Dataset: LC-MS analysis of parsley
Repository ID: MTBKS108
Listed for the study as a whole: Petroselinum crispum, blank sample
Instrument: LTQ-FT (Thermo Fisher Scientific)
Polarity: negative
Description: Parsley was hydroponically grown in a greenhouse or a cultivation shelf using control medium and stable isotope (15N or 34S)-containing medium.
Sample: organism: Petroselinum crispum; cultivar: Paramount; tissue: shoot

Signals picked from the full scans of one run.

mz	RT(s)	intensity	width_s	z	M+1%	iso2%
515.1774	2517	2.2e4	14	-	-	-
683.2555	2519	9.2e4	14	1	32	-
569.2242	2519	7.6e4	12	1	23	-
819.3295	2519	3.0e4	12	1	46	-
499.2401	2519	2.4e4	14	-	-	-
581.6481	2519	2.2e4	20	-	-	-
737.3236	2521	6.4e4	12	1	38	-
761.3238	2521	4.6e4	18	1	34	-
361.1660	2521	2.5e4	12	-	-	-
645.2040	2521	2.3e4	16	1	28	-
691.3178	2521	2.2e4	14	1	23	-
787.2673	2521	2.1e4	16	1	42	-
895.3232	2521	1.9e4	12	1	50	-
819.3657	2521	1.9e4	14	1	59	-
381.1326	2521	1.7e4	14	-	-	-
453.2346	2521	1.7e4	14	-	-	-
681.2978	2521	1.7e4	37	1	47	-
1025.3131	2524	2.8e4	14	1	52	17
521.2243	2524	2.7e4	16	1	26	-
526.2512	2524	2.0e4	14	-	-	-
581.6379	2524	2.0e4	37	-	-	-
775.3028	2524	2.0e4	12	1	29	-
393.1769	2526	8.5e4	12	1	12	-
465.2345	2526	6.2e4	14	1	23	-
681.1673	2526	5.2e4	14	1	34	-
837.3404	2526	2.5e4	12	1	45	-
369.1194	2526	2.4e4	23	1	20	-
765.2820	2526	2.4e4	12	1	38	-
833.3082	2528	7.5e4	21	1	42	-
491.1774	2528	4.8e4	17	1	17	-
445.1719	2528	3.3e4	15	1	21	-
413.1092	2528	2.8e4	17	1	18	-
669.2617	2528	2.7e4	15	1	33	-
981.2519	2528	2.5e4	10	1	49	-
593.2819	2528	2.2e4	29	1	30	-
489.2377	2530	5.9e4	15	1	17	-
785.2508	2530	5.2e4	17	1	37	-
655.1513	2530	4.4e4	12	1	27	-
431.1927	2530	3.7e4	17	1	25	-
589.2505	2530	2.7e4	17	1	26	-
809.2875	2530	2.3e4	19	1	54	-
385.1507	2530	2.2e4	21	1	22	-
715.2455	2530	2.1e4	17	1	42	-
875.3187	2530	1.9e4	15	1	41	-
565.2505	2532	6.2e4	25	1	23	-
515.2713	2532	3.2e4	17	1	33	-
547.1261	2532	2.8e4	12	-	-	-
519.2451	2532	2.3e4	29	1	33	-
891.3504	2532	2.2e4	19	1	48	-
649.1624	2532	1.8e4	19	1	33	-
631.1881	2532	1.7e4	19	-	-	-
979.3662	2534	6.1e4	13	1	45	-
835.3246	2534	3.7e4	19	1	36	-
969.4188	2534	3.4e4	13	1	43	-
567.2088	2534	2.0e4	15	1	29	-
399.0936	2534	1.8e4	19	1	23	-
375.1664	2536	4.4e4	19	1	17	-
543.2087	2536	2.4e4	15	1	27	-
1035.3185	2536	2.1e4	15	1	41	-
593.2090	2538	7.8e4	15	1	32	-
549.2194	2538	5.5e4	15	1	23	-
981.3819	2538	5.5e4	13	1	43	-
971.4338	2538	3.6e4	15	1	69	-
579.1362	2538	1.7e4	11	-	-	-
879.3869	2540	5.6e4	16	1	45	-
861.4346	2540	3.2e4	16	1	44	-
433.2084	2540	2.7e4	17	-	-	-
371.1715	2540	2.6e4	39	1	23	-
642.3066	2540	1.7e4	21	-	-	-
881.4033	2543	3.7e4	12	1	44	-
797.3454	2543	3.2e4	12	1	38	-
585.1596	2543	2.5e4	16	1	30	-
941.2929	2543	2.0e4	12	-	-	-
493.1930	2545	8.3e4	12	1	19	-
469.1357	2545	8.2e4	12	1	21	-
423.1301	2545	7.4e4	12	1	19	-
381.1924	2545	4.2e4	16	1	25	-
1035.4493	2545	2.3e4	17	-	-	-
749.3607	2545	2.2e4	10	1	37	-
665.3027	2545	2.0e4	10	-	-	-
651.2507	2546	4.3e4	12	1	26	-
535.1826	2546	2.3e4	14	-	-	-
353.1822	2546	2.0e4	12	-	-	-
793.3135	2546	2.0e4	10	1	35	-
841.3144	2546	1.9e4	12	-	-	-
657.2769	2548	8.3e4	10	1	25	-
641.3033	2548	6.0e4	37	-	-	-
709.1627	2548	5.0e4	12	1	25	-
819.2934	2548	3.8e4	10	1	46	-
613.2143	2548	3.3e4	12	1	27	-
643.2250	2548	2.4e4	37	-	-	-
499.2402	2548	2.4e4	14	-	-	-
453.2347	2548	2.2e4	10	-	-	-
707.2927	2548	2.1e4	10	-	-	-
875.3556	2548	1.9e4	12	-	-	-
877.3714	2550	6.2e4	19	1	41	-
781.2201	2550	4.7e4	15	1	33	-
871.3251	2550	4.1e4	17	1	46	-
843.2570	2550	2.0e4	14	1	37	-
597.1678	2550	2.0e4	14	-	-	-
655.2622	2550	1.8e4	22	1	41	-
697.1624	2550	1.7e4	33	1	48	-
1035.2627	2553	5.6e4	13	1	52	-
1015.3674	2553	5.5e4	13	1	49	-
652.1768	2553	4.8e4	16	-	-	-
501.1622	2553	4.1e4	21	1	23	-
893.3094	2553	3.8e4	13	1	53	-
721.2931	2553	3.3e4	25	1	32	-
1195.3747	2553	2.5e4	9	1	56	-
419.1929	2553	2.5e4	26	-	-	-
477.1409	2553	2.4e4	15	-	-	-
765.3178	2553	2.1e4	29	1	40	-
755.2409	2553	2.0e4	17	-	-	-
325.0838	2553	1.9e4	25	-	-	-
417.1773	2555	3.8e4	28	1	21	-
835.3614	2555	3.5e4	20	1	46	-
713.3609	2555	3.3e4	34	-	-	-
650.0494	2555	3.1e4	21	-	-	-
863.4299	2555	3.0e4	25	1	46	-
130.2414	2555	2.9e4	9	-	-	-
1107.3205	2555	2.8e4	13	1	53	-
526.2310	2555	2.6e4	27	-	-	-
629.1920	2555	2.5e4	21	-	-	-
581.6220	2555	2.4e4	42	-	-	-
777.3190	2555	2.4e4	18	1	45	-
1021.3205	2555	2.4e4	16	1	59	-
673.1764	2555	2.0e4	23	1	41	-
671.2567	2555	1.9e4	15	-	-	-
861.2837	2557	6.6e4	16	1	42	10
713.3037	2557	3.7e4	16	1	41	-
651.1681	2557	3.7e4	19	1	37	16
1023.2634	2557	3.3e4	18	1	46	-
633.2414	2557	3.0e4	22	1	38	-
1381.3207	2557	2.6e4	14	-	-	-
867.2215	2557	2.2e4	14	-	-	-
545.1885	2557	2.0e4	37	-	-	-
480.4731	2557	1.9e4	24	-	-	-
442.0432	2557	1.9e4	21	-	-	-
1187.3675	2557	1.8e4	9	-	-	-
845.3465	2559	9.0e4	14	1	47	-
923.3201	2559	8.8e4	16	1	49	18
373.1873	2559	8.6e4	24	-	-	-
652.1812	2559	7.3e4	12	1	25	-
1069.3793	2559	7.3e4	14	1	62	14
959.3412	2559	5.0e4	16	1	44	19
526.2388	2559	4.4e4	21	-	-	-
581.6301	2559	4.3e4	21	-	-	-
613.9420	2559	3.7e4	19	-	-	-
690.6820	2559	3.2e4	21	-	-	-
736.7262	2559	3.2e4	19	-	-	-
480.4801	2559	3.1e4	21	-	-	-
552.5491	2559	2.5e4	19	-	-	-
1113.4048	2559	2.3e4	19	-	-	-
651.2228	2559	2.3e4	16	1	39	-
1105.0756	2559	2.2e4	29	-	-	-
704.1053	2559	2.2e4	25	1	34	-
751.3039	2559	2.2e4	29	1	59	-
675.1518	2559	1.8e4	19	-	-	-
850.0651	2559	1.8e4	21	-	-	-
789.3484	2559	1.8e4	25	-	-	-
871.2887	2559	1.6e4	25	-	-	-
815.2627	2562	5.0e4	19	1	46	-
325.0872	2562	4.3e4	9	1	22	-
130.2414	2562	3.3e4	10	-	-	-
581.6115	2562	2.7e4	7	-	-	-
652.2101	2562	2.5e4	19	-	-	-
650.0322	2562	2.5e4	10	-	-	-
303.0913	2562	2.4e4	19	-	-	-
526.2204	2562	2.2e4	12	-	-	-
595.2252	2562	1.9e4	16	-	-	-
690.6647	2562	1.8e4	18	-	-	-
480.4648	2562	1.8e4	14	-	-	-
761.2522	2562	1.6e4	19	-	-	-
841.2419	2564	9.3e4	14	1	42	-
515.1414	2564	4.7e4	17	1	24	-
757.2569	2564	4.4e4	31	1	44	24
1051.2951	2564	4.1e4	19	1	43	-
805.3146	2564	2.6e4	21	1	39	-
565.1571	2564	2.4e4	16	-	-	-
841.2074	2564	2.3e4	14	-	-	-
969.3262	2564	2.1e4	14	1	55	-
1031.2139	2564	2.1e4	19	1	73	-
471.1878	2564	2.1e4	18	-	-	-
1025.3145	2564	1.7e4	10	-	-	-
857.2734	2567	7.4e4	14	1	38	-
833.3091	2567	4.7e4	14	1	30	-
843.2941	2567	3.4e4	14	1	57	-
427.1979	2567	3.2e4	18	1	34	-
891.2572	2567	2.0e4	12	-	-	-
859.3613	2567	1.8e4	12	1	50	-
883.2880	2569	7.3e4	16	1	47	-
783.3118	2569	6.2e4	14	1	29	-
531.1727	2569	5.2e4	14	1	26	-
949.2986	2569	4.6e4	12	1	43	-
861.2101	2569	4.3e4	16	1	50	-
965.2580	2569	3.8e4	9	1	52	-
779.3142	2569	3.2e4	12	1	36	-
429.2136	2569	2.2e4	16	-	-	-
473.2036	2569	1.8e4	18	-	-	-
457.2116	2571	7.9e4	16	1	18	-
919.3099	2571	7.1e4	20	1	42	-
861.4126	2571	6.9e4	13	1	38	-
719.2773	2571	4.7e4	13	1	32	-
871.2514	2571	4.3e4	22	1	46	-
767.2771	2571	3.3e4	13	1	35	33
455.1696	2571	2.7e4	15	-	-	-
873.2733	2571	2.5e4	36	1	37	-
501.1750	2571	1.9e4	16	-	-	-
639.1577	2571	1.8e4	15	-	-	-
337.0932	2573	6.9e4	8	-	-	-
697.2351	2573	6.1e4	12	1	36	-
663.1934	2573	5.6e4	15	1	31	-
897.2304	2573	4.7e4	13	1	43	-
557.1882	2573	4.2e4	15	1	30	-
581.6375	2573	3.0e4	36	-	-	-
526.2460	2573	2.8e4	11	-	-	-
650.0664	2573	2.8e4	18	-	-	-
921.4352	2573	2.3e4	10	1	37	-
619.2250	2573	2.2e4	15	1	30	-
981.3564	2573	2.2e4	13	-	-	-
613.9546	2573	2.1e4	13	-	-	-
690.6956	2573	2.0e4	18	-	-	-
736.7416	2573	2.0e4	16	-	-	-
547.1675	2576	3.0e4	17	1	22	-
341.1244	2576	2.9e4	8	-	-	-
667.2249	2576	2.6e4	14	-	-	-
827.2045	2576	2.2e4	14	1	48	-
393.1771	2576	2.0e4	17	-	-	-
715.2459	2576	1.9e4	19	1	37	-
875.3923	2577	5.0e4	12	1	47	-
841.3503	2577	3.6e4	12	1	42	-
441.1771	2577	3.1e4	14	-	-	-
1097.4663	2577	3.0e4	12	1	46	-
857.1998	2577	2.4e4	12	1	33	-
1049.4089	2577	2.4e4	12	1	44	-
581.6552	2577	2.1e4	10	-	-	-
526.2602	2577	1.8e4	8	-	-	-
655.2550	2579	4.1e4	16	1	35	-
650.0863	2579	2.1e4	10	-	-	-
947.4124	2579	1.8e4	24	1	49	-
1055.4195	2579	1.7e4	22	1	60	-
533.2641	2581	8.3e4	14	1	17	-
783.2357	2581	7.4e4	14	1	27	13
341.1246	2581	5.6e4	10	1	17	-
1005.3096	2581	5.2e4	14	1	47	16
833.3450	2581	3.4e4	18	1	63	-
1107.3191	2581	2.0e4	14	1	54	-
1173.2960	2581	2.0e4	14	1	49	40
957.2517	2583	6.5e4	12	1	43	-
749.1937	2583	5.5e4	16	1	37	-
613.2143	2583	5.1e4	14	1	28	-
1039.2941	2583	4.1e4	12	1	48	-
753.2254	2583	3.3e4	14	1	33	-
345.1559	2583	2.7e4	14	-	-	-
559.2978	2583	2.5e4	14	-	-	-
809.2880	2583	1.8e4	38	-	-	-
631.2611	2583	1.8e4	12	-	-	-
387.1302	2583	1.6e4	16	-	-	-
1007.3608	2586	3.8e4	18	1	37	15
649.2353	2586	2.6e4	16	1	30	-
480.4847	2586	1.9e4	37	-	-	-
1093.2314	2588	3.3e4	16	1	60	24
1101.3221	2588	2.9e4	10	1	48	-
663.2871	2588	2.5e4	66	1	37	-
803.3349	2588	1.8e4	12	1	48	-
593.2818	2589	3.8e4	22	1	29	-
517.1205	2589	2.6e4	19	1	26	-
581.6164	2589	1.7e4	12	-	-	-
1011.3924	2589	1.6e4	12	-	-	-
1137.2949	2591	2.6e4	18	1	54	-
1143.3422	2591	2.5e4	12	1	43	-
629.2455	2591	2.5e4	14	1	27	-
581.6458	2591	2.3e4	32	-	-	-
526.2506	2591	2.3e4	26	-	-	-
457.1569	2591	2.1e4	12	-	-	-
650.0711	2591	2.0e4	10	-	-	-
873.3400	2591	2.0e4	19	1	46	-
1013.4804	2593	9.8e4	10	1	55	20
1095.4867	2593	5.2e4	10	1	52	20
973.4490	2593	4.9e4	14	1	53	-
1069.3048	2593	4.7e4	12	1	41	-
771.1988	2593	3.0e4	26	1	46	-
405.1770	2593	2.6e4	16	1	25	-
617.2090	2593	2.2e4	14	1	36	-
1273.4425	2593	1.9e4	8	-	-	-
543.1724	2595	8.4e4	14	1	24	-
435.1302	2595	2.5e4	16	1	21	-
955.2727	2595	2.2e4	12	1	40	-
1005.3825	2595	1.8e4	14	1	67	-
881.4026	2598	2.3e4	16	1	47	-
650.0485	2598	1.8e4	22	-	-	-
969.4185	2600	6.7e4	20	1	49	-
753.1838	2600	2.2e4	13	1	34	-
567.2662	2600	2.0e4	14	-	-	-
507.1992	2600	1.8e4	21	1	35	-
591.2661	2602	5.9e4	28	1	27	-
651.2508	2602	2.8e4	16	1	43	-
497.1670	2602	1.9e4	12	-	-	-
535.1827	2602	1.8e4	14	1	31	-
729.1518	2602	1.6e4	18	-	-	-
689.2217	2604	5.2e4	12	1	40	-
735.2270	2604	5.1e4	12	1	32	-
931.2880	2604	2.7e4	11	1	47	-
1001.2792	2604	2.5e4	12	1	37	-
377.1820	2604	2.4e4	16	1	19	-
529.1571	2604	2.2e4	20	1	25	-
637.1416	2604	2.1e4	28	1	36	-
829.3086	2604	1.8e4	32	1	40	-
347.1715	2606	2.2e4	17	-	-	-
1051.3878	2608	9.0e4	12	1	51	21
547.2039	2608	8.1e4	21	-	-	-
847.3250	2608	7.7e4	14	1	37	-
1027.4026	2608	7.4e4	13	1	55	14
1011.4611	2608	3.5e4	24	1	49	-
517.1568	2608	3.0e4	18	-	-	-
581.6592	2608	2.6e4	11	-	-	-
526.2562	2608	2.5e4	18	-	-	-
1097.3922	2608	2.0e4	15	1	44	-
925.3934	2608	1.8e4	13	-	-	-
545.1884	2610	8.4e4	17	1	30	-
383.1352	2610	7.6e4	15	1	20	-
1093.4347	2610	7.5e4	11	1	46	15
889.3722	2610	6.5e4	13	1	41	-
1179.3629	2610	6.0e4	13	1	58	-
825.2101	2610	3.0e4	17	1	38	-
905.3091	2611	9.5e4	13	1	47	10
975.2993	2611	5.5e4	13	1	45	-
341.1246	2611	5.0e4	15	1	17	-
1069.4519	2611	2.8e4	11	1	55	18
855.3882	2611	1.9e4	28	1	42	-
897.4348	2611	1.9e4	13	1	35	-
463.1827	2613	7.2e4	15	1	24	-
349.1873	2613	3.1e4	14	-	-	-
433.2085	2613	3.1e4	15	-	-	-
783.2360	2613	2.7e4	17	1	33	-
913.3721	2613	2.7e4	13	1	44	-
395.1928	2613	2.3e4	15	-	-	-
771.2357	2613	2.1e4	17	-	-	-
475.2190	2613	1.9e4	22	-	-	-
335.1714	2613	1.8e4	22	-	-	-
983.3811	2613	1.7e4	13	1	68	52
733.2116	2615	9.1e4	13	1	33	-
977.2576	2615	5.0e4	11	1	45	-
548.2073	2615	2.0e4	21	-	-	-
1007.2675	2615	1.8e4	11	1	46	-
681.2614	2615	1.6e4	14	-	-	-
711.1783	2617	2.8e4	14	1	33	-
695.2276	2619	6.3e4	12	1	40	-
989.3296	2619	4.7e4	14	1	53	-
1059.3207	2619	3.4e4	19	1	43	-
443.1927	2619	3.0e4	14	1	25	-
855.2574	2619	2.7e4	12	1	47	-
973.3927	2619	2.4e4	14	1	48	-
429.2134	2619	1.8e4	15	-	-	-
655.2552	2621	4.8e4	19	1	37	-
581.6296	2621	2.4e4	20	-	-	-
863.3198	2621	1.9e4	16	1	43	-
581.1881	2621	1.8e4	14	1	32	-
469.1260	2621	1.7e4	25	1	47	-
485.2245	2621	1.7e4	15	-	-	-
837.2465	2621	1.7e4	12	1	34	-
843.3236	2623	8.2e4	13	1	46	12
991.3451	2623	4.2e4	13	1	54	-
619.1882	2623	3.7e4	15	1	25	-
355.0861	2623	2.6e4	21	1	18	-
413.1457	2623	2.3e4	25	-	-	-
1061.3361	2623	1.9e4	15	1	63	-
613.9403	2623	1.9e4	19	-	-	-
1067.3614	2623	1.9e4	11	1	53	-
439.2190	2623	1.8e4	19	-	-	-
943.3452	2623	1.8e4	15	1	63	-
717.2763	2623	1.8e4	17	1	36	-
431.1563	2623	1.8e4	19	-	-	-
763.2823	2623	1.6e4	15	1	30	22
465.2710	2625	6.1e4	11	1	21	-
901.2986	2625	5.3e4	15	1	42	-
931.3455	2625	4.6e4	21	1	47	-
639.1570	2625	4.0e4	15	1	24	-
935.4128	2625	3.5e4	13	1	33	-
825.2285	2625	2.9e4	15	1	44	-
397.2083	2628	8.1e4	17	1	16	-
1005.4552	2628	2.0e4	19	1	40	-
581.3184	2630	3.2e4	50	3	54	-
535.3129	2630	2.4e4	37	-	-	-
1017.4394	2632	4.3e4	15	1	48	-
887.3194	2632	3.6e4	13	1	54	-
1041.2516	2632	2.0e4	17	1	71	-
385.1507	2632	2.0e4	17	-	-	-
637.1412	2634	3.7e4	15	1	34	-
417.1771	2634	3.2e4	38	1	19	-
537.2194	2634	2.1e4	50	1	27	-
647.2194	2636	5.9e4	13	1	29	-
373.1871	2636	3.6e4	17	1	16	-
547.1311	2638	3.5e4	20	1	25	-
593.2090	2638	3.1e4	22	1	28	-
573.2325	2638	1.9e4	17	1	30	-
567.2661	2641	6.2e4	13	1	25	-
923.3041	2641	5.5e4	13	1	46	11
711.3445	2641	5.3e4	18	1	33	-
665.3028	2641	3.5e4	33	1	32	-
